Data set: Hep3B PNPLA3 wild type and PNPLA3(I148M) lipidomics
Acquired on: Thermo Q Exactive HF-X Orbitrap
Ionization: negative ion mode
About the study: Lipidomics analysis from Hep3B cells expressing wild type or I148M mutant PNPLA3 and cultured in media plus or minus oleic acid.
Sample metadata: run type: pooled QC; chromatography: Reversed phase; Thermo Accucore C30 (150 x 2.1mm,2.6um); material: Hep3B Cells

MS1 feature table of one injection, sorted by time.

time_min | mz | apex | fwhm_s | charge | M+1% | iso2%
10.99 | 302.826 | 1.7e5 | 7 | - | - | -
10.99 | 1505.126 | 1.3e5 | 6 | - | - | -
11.00 | 906.503 | 3.6e5 | 17 | 1 | 53 | -
11.00 | 840.573 | 2.3e5 | 13 | - | - | -
11.00 | 302.834 | 1.2e5 | 5 | - | - | -
11.02 | 1570.083 | 3.7e5 | 6 | 1 | 96 | 47
11.02 | 722.536 | 1.9e5 | 7 | - | - | -
11.03 | 1577.079 | 1.8e5 | 16 | - | - | -
11.03 | 956.521 | 1.6e5 | 7 | - | - | -
11.03 | 1626.093 | 1.5e5 | 10 | - | - | -
11.05 | 685.482 | 1.4e5 | 10 | - | - | -
11.06 | 776.438 | 3.2e5 | 19 | - | - | -
11.06 | 1537.116 | 2.7e5 | 15 | - | - | -
11.06 | 912.521 | 1.8e5 | 6 | - | - | -
11.07 | 718.531 | 3.6e5 | 18 | - | - | -
11.07 | 928.607 | 2.3e5 | 6 | - | - | -
11.07 | 833.571 | 1.6e5 | 4 | - | - | -
11.07 | 206.645 | 1.5e5 | 10 | - | - | -
11.09 | 770.278 | 3.9e5 | 19 | - | - | -
11.09 | 761.533 | 3.4e5 | 11 | - | - | -
11.09 | 1421.041 | 2.9e5 | 8 | - | - | -
11.09 | 802.974 | 1.8e5 | 7 | - | - | -
11.09 | 833.528 | 1.7e5 | 11 | - | - | -
11.10 | 782.534 | 2.1e5 | 4 | - | - | -
11.10 | 206.640 | 1.7e5 | 10 | - | - | -
11.12 | 1634.137 | 3.0e5 | 9 | 1 | 90 | -
11.12 | 1587.132 | 2.6e5 | 10 | - | - | -
11.12 | 935.598 | 1.6e5 | 7 | - | - | -
11.13 | 1420.037 | 3.2e5 | 9 | - | - | -
11.13 | 756.479 | 1.9e5 | 8 | - | - | -
11.13 | 761.576 | 1.6e5 | 7 | - | - | -
11.16 | 1611.138 | 2.9e5 | 16 | - | - | -
11.18 | 836.582 | 1.8e5 | 8 | - | - | -
11.18 | 425.400 | 1.6e5 | 7 | - | - | -
11.18 | 244.985 | 1.3e5 | 14 | - | - | -
11.19 | 1446.053 | 3.5e5 | 12 | 1 | 78 | -
11.19 | 1566.074 | 3.4e5 | 6 | 1 | 107 | 61
11.19 | 856.512 | 3.2e5 | 9 | - | - | -
11.19 | 802.473 | 3.1e5 | 4 | - | - | -
11.19 | 793.560 | 2.4e5 | 9 | - | - | -
11.19 | 783.499 | 1.5e5 | 8 | - | - | -
11.19 | 302.827 | 1.3e5 | 11 | - | - | -
11.21 | 1592.090 | 3.3e5 | 8 | 1 | 125 | 101
11.21 | 1601.061 | 3.0e5 | 14 | - | - | -
11.21 | 873.550 | 2.7e5 | 14 | - | - | -
11.21 | 929.539 | 1.8e5 | 4 | - | - | -
11.22 | 1574.041 | 2.7e5 | 6 | 1 | 114 | -
11.23 | 1619.107 | 2.0e5 | 19 | - | - | -
11.23 | 248.973 | 1.4e5 | 8 | - | - | -
11.25 | 806.573 | 3.2e5 | 30 | - | - | -
11.25 | 689.560 | 2.6e5 | 4 | - | - | -
11.25 | 802.967 | 1.6e5 | 11 | - | - | -
11.26 | 1454.021 | 3.2e5 | 7 | - | - | -
11.26 | 732.694 | 3.1e5 | 7 | - | - | -
11.26 | 1602.067 | 2.7e5 | 6 | - | - | -
11.26 | 868.466 | 2.6e5 | 6 | - | - | -
11.26 | 200.640 | 1.9e5 | 30 | - | - | -
11.28 | 738.884 | 3.8e5 | 8 | - | - | -
11.28 | 744.394 | 3.4e5 | 5 | - | - | -
11.28 | 1573.098 | 3.1e5 | 7 | - | - | -
11.28 | 802.980 | 2.3e5 | 16 | - | - | -
11.28 | 795.973 | 2.3e5 | 10 | - | - | -
11.28 | 733.682 | 1.6e5 | 4 | - | - | -
11.29 | 802.141 | 2.2e5 | 17 | - | - | -
11.29 | 200.645 | 1.5e5 | 28 | - | - | -
11.31 | 899.566 | 3.2e5 | 7 | - | - | -
11.31 | 821.534 | 3.0e5 | 3 | - | - | -
11.31 | 809.231 | 2.0e5 | 11 | - | - | -
11.32 | 232.931 | 3.1e5 | 9 | - | - | -
11.34 | 764.419 | 3.4e5 | 10 | 2 | 140 | -
11.34 | 221.394 | 2.9e5 | 5 | - | - | -
11.34 | 1527.043 | 2.8e5 | 9 | - | - | -
11.34 | 880.599 | 2.2e5 | 17 | - | - | -
11.35 | 894.483 | 3.7e5 | 11 | - | - | -
11.35 | 221.387 | 3.5e5 | 6 | - | - | -
11.35 | 221.638 | 2.6e5 | 5 | - | - | -
11.35 | 771.742 | 1.7e5 | 7 | - | - | -
11.36 | 1617.094 | 3.8e5 | 8 | 1 | 106 | -
11.36 | 765.911 | 2.6e5 | 9 | - | - | -
11.36 | 1562.127 | 2.4e5 | 28 | - | - | -
11.36 | 1553.054 | 2.3e5 | 6 | - | - | -
11.36 | 798.530 | 2.0e5 | 9 | - | - | -
11.36 | 1671.132 | 1.7e5 | 8 | - | - | -
11.38 | 325.184 | 2.8e5 | 9 | - | - | -
11.38 | 1669.125 | 2.6e5 | 8 | - | - | -
11.38 | 220.877 | 1.6e5 | 5 | - | - | -
11.39 | 762.600 | 3.6e5 | 8 | - | - | -
11.41 | 1513.048 | 2.7e5 | 4 | 1 | 94 | -
11.41 | 1552.047 | 2.3e5 | 5 | - | - | -
11.41 | 878.513 | 2.3e5 | 7 | - | - | -
11.41 | 299.919 | 2.2e5 | 4 | - | - | -
11.41 | 701.584 | 1.9e5 | 11 | - | - | -
11.41 | 1545.091 | 1.4e5 | 11 | - | - | -
11.42 | 815.507 | 2.5e5 | 8 | - | - | -
11.42 | 1574.112 | 1.5e5 | 6 | - | - | -
11.44 | 849.549 | 2.7e5 | 15 | - | - | -
11.44 | 933.523 | 1.2e5 | 7 | - | - | -
11.45 | 1586.136 | 2.9e5 | 13 | - | - | -
11.45 | 1446.053 | 1.3e5 | 6 | - | - | -
11.45 | 855.586 | 1.2e5 | 11 | - | - | -
11.47 | 710.650 | 2.1e5 | 20 | - | - | -
11.47 | 845.535 | 1.3e5 | 18 | - | - | -
11.47 | 297.153 | 8.8e4 | 58 | - | - | -
11.47 | 207.144 | 7.2e4 | 12 | - | - | -
11.48 | 858.527 | 3.0e5 | 7 | 1 | 54 | -
11.48 | 1472.069 | 2.9e5 | 9 | 1 | 86 | 39
11.48 | 1544.087 | 1.3e5 | 11 | - | - | -
11.48 | 1506.066 | 1.3e5 | 15 | - | - | -
11.48 | 1612.151 | 1.1e5 | 8 | 1 | 82 | -
11.48 | 1508.071 | 6.8e4 | 12 | - | - | -
11.50 | 814.560 | 3.6e5 | 16 | - | - | -
11.50 | 1587.141 | 3.2e5 | 9 | 1 | 38 | -
11.50 | 1500.091 | 1.2e5 | 10 | - | - | -
11.50 | 734.499 | 5.7e4 | 13 | - | - | -
11.51 | 897.568 | 3.3e5 | 12 | 1 | 34 | -
11.51 | 835.572 | 9.0e4 | 12 | - | - | -
11.51 | 1457.038 | 8.7e4 | 7 | - | - | -
11.51 | 821.667 | 7.5e4 | 7 | - | - | -
11.51 | 236.105 | 6.7e4 | 10 | - | - | -
11.51 | 454.435 | 6.1e4 | 6 | - | - | -
11.52 | 958.535 | 1.3e5 | 7 | - | - | -
11.52 | 844.467 | 1.3e5 | 11 | - | - | -
11.52 | 964.550 | 1.3e5 | 10 | - | - | -
11.52 | 775.598 | 1.1e5 | 4 | - | - | -
11.52 | 594.511 | 9.6e4 | 5 | - | - | -
11.52 | 1567.071 | 7.3e4 | 5 | - | - | -
11.54 | 812.581 | 9.3e4 | 11 | - | - | -
11.54 | 407.169 | 8.4e4 | 10 | - | - | -
11.54 | 485.000 | 6.2e4 | 14 | - | - | -
11.56 | 1499.087 | 2.4e5 | 12 | - | - | -
11.56 | 815.563 | 1.9e5 | 15 | - | - | -
11.56 | 1543.076 | 8.0e4 | 10 | - | - | -
11.56 | 1489.045 | 7.6e4 | 9 | - | - | -
11.56 | 727.601 | 7.1e4 | 8 | - | - | -
11.57 | 841.523 | 1.7e5 | 7 | 1 | 65 | -
11.57 | 1594.102 | 1.6e5 | 11 | 1 | 82 | 38
11.57 | 742.632 | 1.4e5 | 13 | - | - | -
11.57 | 734.688 | 1.2e5 | 9 | - | - | -
11.57 | 743.596 | 1.1e5 | 15 | - | - | -
11.57 | 854.515 | 1.1e5 | 15 | - | - | -
11.57 | 801.548 | 1.0e5 | 10 | - | - | -
11.57 | 740.881 | 8.8e4 | 8 | - | - | -
11.57 | 302.831 | 8.4e4 | 9 | - | - | -
11.57 | 202.633 | 6.2e4 | 8 | - | - | -
11.57 | 329.033 | 6.0e4 | 6 | - | - | -
11.57 | 239.092 | 5.9e4 | 8 | - | - | -
11.58 | 1568.089 | 1.9e5 | 11 | 1 | 112 | 52
11.58 | 894.483 | 1.8e5 | 10 | 1 | 46 | -
11.58 | 735.582 | 1.6e5 | 17 | - | - | -
11.58 | 723.496 | 1.1e5 | 6 | - | - | -
11.58 | 746.433 | 1.1e5 | 9 | - | - | -
11.58 | 673.482 | 1.1e5 | 10 | - | - | -
11.58 | 221.154 | 9.4e4 | 4 | - | - | -
11.58 | 1501.096 | 9.1e4 | 9 | - | - | -
11.58 | 703.512 | 8.4e4 | 10 | - | - | -
11.58 | 1516.064 | 6.9e4 | 4 | - | - | -
11.58 | 1575.041 | 6.6e4 | 6 | - | - | -
11.60 | 1552.058 | 2.8e5 | 7 | 1 | 92 | 57
11.60 | 1482.054 | 2.6e5 | 6 | 1 | 76 | 34
11.60 | 878.516 | 2.3e5 | 11 | 1 | 54 | -
11.60 | 244.985 | 1.4e5 | 65 | - | - | -
11.60 | 740.156 | 1.4e5 | 10 | - | - | -
11.60 | 1526.108 | 1.1e5 | 5 | - | - | -
11.60 | 860.584 | 9.4e4 | 11 | - | - | -
11.60 | 294.179 | 8.5e4 | 9 | - | - | -
11.60 | 1504.043 | 7.6e4 | 5 | - | - | -
11.61 | 864.577 | 3.7e5 | 15 | - | - | -
11.61 | 702.588 | 8.1e4 | 14 | - | - | -
11.61 | 743.634 | 7.1e4 | 7 | - | - | -
11.61 | 877.581 | 6.4e4 | 10 | - | - | -
11.61 | 715.611 | 6.3e4 | 13 | - | - | -
11.63 | 870.482 | 1.9e5 | 9 | 1 | 66 | -
11.63 | 876.499 | 1.6e5 | 11 | - | - | -
11.63 | 467.447 | 1.6e5 | 60 | - | - | -
11.63 | 736.584 | 9.1e4 | 46 | - | - | -
11.63 | 1593.088 | 7.4e4 | 7 | - | - | -
11.64 | 900.500 | 1.3e5 | 9 | - | - | -
11.64 | 814.502 | 1.1e5 | 5 | - | - | -
11.64 | 719.586 | 9.3e4 | 10 | - | - | -
11.64 | 226.978 | 8.8e4 | 12 | - | - | -
11.64 | 280.983 | 5.5e4 | 6 | - | - | -
11.66 | 777.633 | 2.6e5 | 18 | - | - | -
11.66 | 222.878 | 8.9e4 | 31 | - | - | -
11.66 | 249.964 | 8.7e4 | 5 | - | - | -
11.66 | 748.610 | 5.0e4 | 3 | - | - | -
11.67 | 800.545 | 2.0e5 | 15 | - | - | -
11.68 | 1589.147 | 7.0e4 | 9 | - | - | -
11.70 | 734.536 | 1.2e5 | 9 | - | - | -
11.70 | 1563.131 | 1.1e5 | 19 | - | - | -
11.72 | 1555.165 | 1.7e5 | 9 | 1 | 73 | -
11.72 | 804.213 | 1.2e5 | 14 | - | - | -
11.72 | 791.079 | 1.1e5 | 14 | - | - | -
11.72 | 705.527 | 9.6e4 | 13 | - | - | -
11.72 | 805.230 | 6.8e4 | 12 | - | - | -
11.74 | 933.580 | 1.7e5 | 12 | 1 | 59 | -
11.74 | 927.563 | 1.5e5 | 10 | - | - | -
11.74 | 1530.151 | 1.3e5 | 4 | - | - | -
11.74 | 797.206 | 1.1e5 | 11 | - | - | -
11.74 | 758.580 | 1.0e5 | 7 | - | - | -
11.74 | 799.029 | 8.0e4 | 8 | - | - | -
11.74 | 1564.138 | 7.1e4 | 13 | - | - | -
11.74 | 207.144 | 4.5e4 | 12 | - | - | -
11.76 | 1550.212 | 2.6e5 | 8 | 1 | 93 | 37
11.76 | 798.006 | 1.2e5 | 9 | - | - | -
11.76 | 904.608 | 1.1e5 | 20 | 1 | 48 | -
11.76 | 300.097 | 6.5e4 | 12 | - | - | -
11.77 | 1581.182 | 2.5e5 | 11 | 1 | 105 | 45
11.77 | 676.493 | 1.0e5 | 6 | - | - | -
11.77 | 787.572 | 8.8e4 | 11 | - | - | -
11.79 | 1543.165 | 2.4e5 | 11 | 1 | 94 | 47
11.79 | 797.692 | 2.3e5 | 8 | - | - | -
11.79 | 1575.133 | 2.1e5 | 16 | - | - | -
11.79 | 798.027 | 1.1e5 | 11 | - | - | -
11.79 | 823.550 | 1.1e5 | 8 | - | - | -
11.79 | 829.025 | 6.7e4 | 11 | - | - | -
11.79 | 527.467 | 6.1e4 | 13 | - | - | -
11.79 | 509.494 | 5.7e4 | 13 | - | - | -
11.80 | 899.567 | 2.1e5 | 7 | 1 | 49 | -
11.80 | 650.498 | 1.8e5 | 9 | 1 | 46 | -
11.80 | 860.552 | 1.2e5 | 11 | - | - | -
11.80 | 958.535 | 9.6e4 | 16 | - | - | -
11.80 | 853.628 | 8.1e4 | 8 | - | - | -
11.80 | 828.129 | 7.2e4 | 10 | - | - | -
11.80 | 1598.136 | 6.8e4 | 6 | - | - | -
11.82 | 920.565 | 1.7e5 | 11 | 1 | 56 | -
11.82 | 851.563 | 1.6e5 | 20 | - | - | -
11.82 | 1611.146 | 8.6e4 | 10 | 1 | 121 | -
11.82 | 1614.157 | 7.9e4 | 4 | - | - | -
11.82 | 796.642 | 7.5e4 | 11 | - | - | -
11.83 | 582.510 | 3.7e5 | 8 | 1 | 33 | -
11.83 | 797.083 | 8.3e4 | 9 | - | - | -
11.83 | 807.551 | 6.5e4 | 15 | - | - | -
11.83 | 220.877 | 6.0e4 | 10 | - | - | -
11.85 | 1574.135 | 1.9e5 | 10 | - | - | -
11.85 | 1600.148 | 1.4e5 | 8 | 1 | 62 | -
11.85 | 926.535 | 1.2e5 | 10 | - | - | -
11.85 | 964.551 | 8.8e4 | 15 | 1 | 85 | -
11.85 | 790.153 | 6.9e4 | 9 | - | - | -
11.86 | 731.543 | 2.4e5 | 10 | - | - | -
11.86 | 708.546 | 2.3e5 | 7 | - | - | -
11.86 | 240.059 | 1.8e5 | 10 | - | - | -
11.86 | 297.047 | 1.6e5 | 6 | - | - | -
11.86 | 1537.113 | 1.3e5 | 19 | - | - | -
11.86 | 920.518 | 1.1e5 | 18 | - | - | -
11.86 | 1613.155 | 9.8e4 | 9 | - | - | -
11.86 | 209.067 | 9.6e4 | 4 | - | - | -
11.86 | 1486.083 | 9.3e4 | 11 | - | - | -
11.86 | 780.533 | 8.7e4 | 11 | - | - | -
11.86 | 302.831 | 6.7e4 | 27 | - | - | -
11.87 | 224.027 | 2.9e5 | 9 | - | - | -
11.87 | 794.572 | 2.4e5 | 14 | - | - | -
11.87 | 225.025 | 2.2e5 | 9 | - | - | -
11.87 | 241.056 | 1.8e5 | 5 | - | - | -
11.87 | 1562.123 | 1.1e5 | 21 | - | - | -
11.87 | 285.065 | 1.0e5 | 6 | - | - | -
11.87 | 787.598 | 9.0e4 | 15 | - | - | -
11.87 | 784.119 | 6.9e4 | 10 | - | - | -
11.89 | 249.978 | 1.2e5 | 32 | - | - | -
11.89 | 1525.104 | 8.8e4 | 22 | - | - | -
11.89 | 790.970 | 6.5e4 | 10 | - | - | -
11.89 | 821.665 | 6.2e4 | 7 | - | - | -
11.89 | 280.983 | 5.3e4 | 10 | - | - | -
11.90 | 849.550 | 3.5e5 | 8 | - | - | -
11.90 | 1536.108 | 1.5e5 | 16 | - | - | -
11.90 | 843.536 | 8.3e4 | 6 | - | - | -
11.90 | 732.546 | 7.5e4 | 11 | - | - | -
11.90 | 241.996 | 7.1e4 | 17 | - | - | -
11.92 | 743.534 | 3.0e5 | 10 | - | - | -
11.92 | 875.567 | 2.5e5 | 8 | 1 | 54 | -
11.92 | 876.497 | 8.0e4 | 6 | - | - | -
11.92 | 870.482 | 6.8e4 | 9 | - | - | -
11.93 | 810.567 | 2.5e5 | 14 | 1 | 56 | -
11.93 | 922.579 | 2.2e5 | 24 | 1 | 56 | -
11.93 | 894.481 | 1.7e5 | 10 | 1 | 49 | -
11.93 | 1517.134 | 1.3e5 | 18 | 1 | 81 | 68
11.93 | 1506.057 | 1.0e5 | 5 | 1 | 83 | -
11.93 | 770.724 | 8.7e4 | 8 | - | - | -
11.93 | 937.583 | 8.0e4 | 7 | - | - | -
11.95 | 819.587 | 2.9e5 | 16 | - | - | -
11.95 | 900.499 | 1.5e5 | 10 | - | - | -
11.95 | 672.498 | 1.3e5 | 8 | - | - | -
11.95 | 1549.112 | 1.2e5 | 18 | 1 | 111 | -
11.95 | 764.134 | 1.1e5 | 7 | - | - | -
11.95 | 770.496 | 1.1e5 | 10 | - | - | -
11.95 | 878.516 | 1.0e5 | 16 | - | - | -
11.95 | 1576.137 | 9.5e4 | 19 | - | - | -
11.95 | 862.597 | 9.4e4 | 23 | 1 | 60 | -
11.95 | 798.536 | 9.3e4 | 13 | - | - | -
11.95 | 482.335 | 7.0e4 | 10 | - | - | -
11.95 | 454.435 | 6.3e4 | 28 | - | - | -
11.96 | 955.553 | 3.0e5 | 6 | 1 | 55 | 18
11.96 | 756.556 | 1.9e5 | 18 | - | - | -
11.96 | 1510.085 | 1.3e5 | 10 | 1 | 118 | 104
11.96 | 1530.053 | 1.3e5 | 4 | 1 | 89 | -
11.96 | 1655.108 | 8.7e4 | 5 | - | - | -
11.96 | 758.398 | 7.1e4 | 5 | - | - | -
11.96 | 852.625 | 6.2e4 | 8 | - | - | -
11.96 | 1523.092 | 5.4e4 | 8 | - | - | -
11.96 | 921.568 | 4.8e4 | 8 | - | - | -
11.98 | 1653.095 | 1.0e5 | 4 | - | - | -
11.98 | 832.468 | 7.0e4 | 5 | - | - | -
11.98 | 221.154 | 6.0e4 | 28 | - | - | -
11.98 | 727.601 | 5.5e4 | 5 | - | - | -
11.98 | 848.487 | 5.4e4 | 5 | - | - | -
11.99 | 481.332 | 2.0e5 | 21 | - | - | -
11.99 | 798.525 | 8.0e4 | 9 | - | - | -
11.99 | 1551.115 | 6.6e4 | 7 | - | - | -
11.99 | 426.403 | 5.2e4 | 10 | - | - | -
11.99 | 673.502 | 5.0e4 | 6 | - | - | -
12.00 | 473.283 | 1.4e5 | 23 | - | - | -
12.00 | 837.586 | 1.1e5 | 15 | - | - | -
12.00 | 1538.113 | 9.4e4 | 14 | 1 | 84 | -
12.00 | 795.578 | 7.0e4 | 11 | - | - | -
12.00 | 239.092 | 6.1e4 | 20 | - | - | -
12.00 | 295.228 | 4.4e4 | 25 | - | - | -
12.02 | 236.105 | 7.8e4 | 15 | - | - | -
12.02 | 748.615 | 6.1e4 | 26 | - | - | -
12.02 | 462.322 | 4.6e4 | 16 | - | - | -
12.03 | 760.551 | 1.5e5 | 10 | - | - | -
12.03 | 896.497 | 1.2e5 | 7 | 1 | 62 | -
12.03 | 215.128 | 5.4e4 | 23 | - | - | -
12.05 | 796.512 | 2.4e5 | 10 | - | - | -
12.05 | 762.601 | 2.2e5 | 32 | - | - | -
12.05 | 826.636 | 1.4e5 | 9 | - | - | -
12.05 | 719.586 | 6.2e4 | 28 | - | - | -
12.05 | 908.564 | 5.3e4 | 3 | - | - | -
12.05 | 227.092 | 4.7e4 | 6 | - | - | -
12.06 | 736.551 | 1.3e5 | 20 | - | - | -
12.06 | 715.612 | 7.3e4 | 10 | - | - | -
12.06 | 864.499 | 6.8e4 | 10 | - | - | -
12.06 | 226.966 | 6.3e4 | 21 | - | - | -
12.06 | 858.483 | 6.3e4 | 9 | - | - | -
12.06 | 841.625 | 6.1e4 | 5 | - | - | -
12.06 | 283.192 | 4.5e4 | 17 | - | - | -
12.08 | 884.565 | 2.4e5 | 33 | - | - | -
12.08 | 848.545 | 1.6e5 | 11 | - | - | -
12.08 | 397.369 | 6.3e4 | 22 | - | - | -
12.08 | 958.535 | 5.2e4 | 7 | - | - | -
12.09 | 757.647 | 3.4e5 | 10 | 1 | 48 | -
12.09 | 867.596 | 2.5e5 | 22 | - | - | -
12.09 | 582.764 | 1.2e5 | 7 | 1 | 49 | -
12.09 | 582.244 | 1.1e5 | 6 | 1 | 51 | -
12.09 | 650.561 | 1.0e5 | 6 | - | - | -
12.09 | 608.507 | 9.1e4 | 5 | - | - | -
12.09 | 578.434 | 8.4e4 | 6 | - | - | -
12.09 | 294.179 | 8.0e4 | 31 | - | - | -
12.09 | 831.647 | 6.3e4 | 15 | - | - | -
12.09 | 626.537 | 5.5e4 | 6 | - | - | -
12.09 | 271.228 | 4.9e4 | 18 | - | - | -
12.11 | 668.548 | 3.6e5 | 8 | 1 | 47 | -
12.11 | 696.489 | 1.6e5 | 8 | 1 | 54 | -
12.11 | 1275.793 | 1.1e5 | 5 | - | - | -
12.11 | 586.630 | 9.0e4 | 6 | - | - | -
12.11 | 743.595 | 8.0e4 | 25 | 1 | 58 | -
12.11 | 1290.036 | 7.5e4 | 4 | - | - | -
12.11 | 776.602 | 6.7e4 | 7 | - | - | -
12.11 | 740.564 | 6.6e4 | 5 | - | - | -
12.11 | 650.188 | 5.8e4 | 4 | - | - | -
12.11 | 650.796 | 5.6e4 | 5 | - | - | -
12.11 | 312.172 | 5.4e4 | 32 | - | - | -
12.11 | 242.176 | 5.1e4 | 16 | - | - | -
12.11 | 866.512 | 4.8e4 | 5 | - | - | -
12.11 | 409.311 | 4.2e4 | 9 | - | - | -
12.12 | 861.551 | 3.1e5 | 8 | - | - | -
12.12 | 425.400 | 1.7e5 | 64 | - | - | -
12.12 | 888.499 | 1.5e5 | 6 | 1 | 54 | -
12.12 | 934.648 | 1.5e5 | 8 | 1 | 48 | -
12.12 | 846.528 | 1.2e5 | 9 | 1 | 55 | -
12.12 | 882.482 | 8.9e4 | 5 | 1 | 70 | -
12.12 | 621.521 | 6.5e4 | 8 | - | - | -
12.12 | 474.286 | 6.2e4 | 14 | - | - | -
12.12 | 412.388 | 5.1e4 | 8 | - | - | -
12.12 | 727.601 | 5.1e4 | 8 | - | - | -
12.12 | 211.097 | 4.6e4 | 24 | - | - | -
12.13 | 862.558 | 3.2e5 | 11 | 1 | 53 | -
12.13 | 836.583 | 2.5e5 | 22 | - | - | -
12.13 | 868.598 | 1.0e5 | 19 | - | - | -
12.13 | 816.509 | 8.0e4 | 3 | - | - | -
12.13 | 816.520 | 6.2e4 | 3 | - | - | -
12.13 | 782.496 | 5.3e4 | 11 | - | - | -
12.13 | 511.474 | 4.8e4 | 19 | - | - | -
12.13 | 953.554 | 4.7e4 | 8 | - | - | -
12.13 | 645.687 | 4.0e4 | 6 | - | - | -
12.15 | 735.519 | 1.8e5 | 6 | 1 | 40 | -
12.15 | 570.510 | 1.6e5 | 6 | 1 | 31 | -
12.15 | 859.590 | 5.0e4 | 12 | - | - | -
12.15 | 841.625 | 4.6e4 | 7 | - | - | -
12.16 | 735.582 | 1.6e5 | 25 | - | - | -
12.16 | 1122.715 | 1.2e5 | 8 | 1 | 83 | -
12.16 | 737.678 | 1.1e5 | 6 | - | - | -
12.16 | 638.498 | 9.7e4 | 6 | - | - | -
12.16 | 742.633 | 8.5e4 | 27 | 1 | 56 | -
12.16 | 964.485 | 6.5e4 | 17 | - | - | -
12.16 | 672.499 | 5.8e4 | 6 | - | - | -
12.16 | 789.592 | 5.1e4 | 5 | - | - | -
12.16 | 523.510 | 5.0e4 | 14 | - | - | -
12.18 | 763.603 | 1.5e5 | 22 | - | - | -
12.18 | 805.666 | 9.1e4 | 8 | - | - | -
12.18 | 1027.163 | 6.8e4 | 5 | - | - | -
12.18 | 311.223 | 5.2e4 | 26 | - | - | -
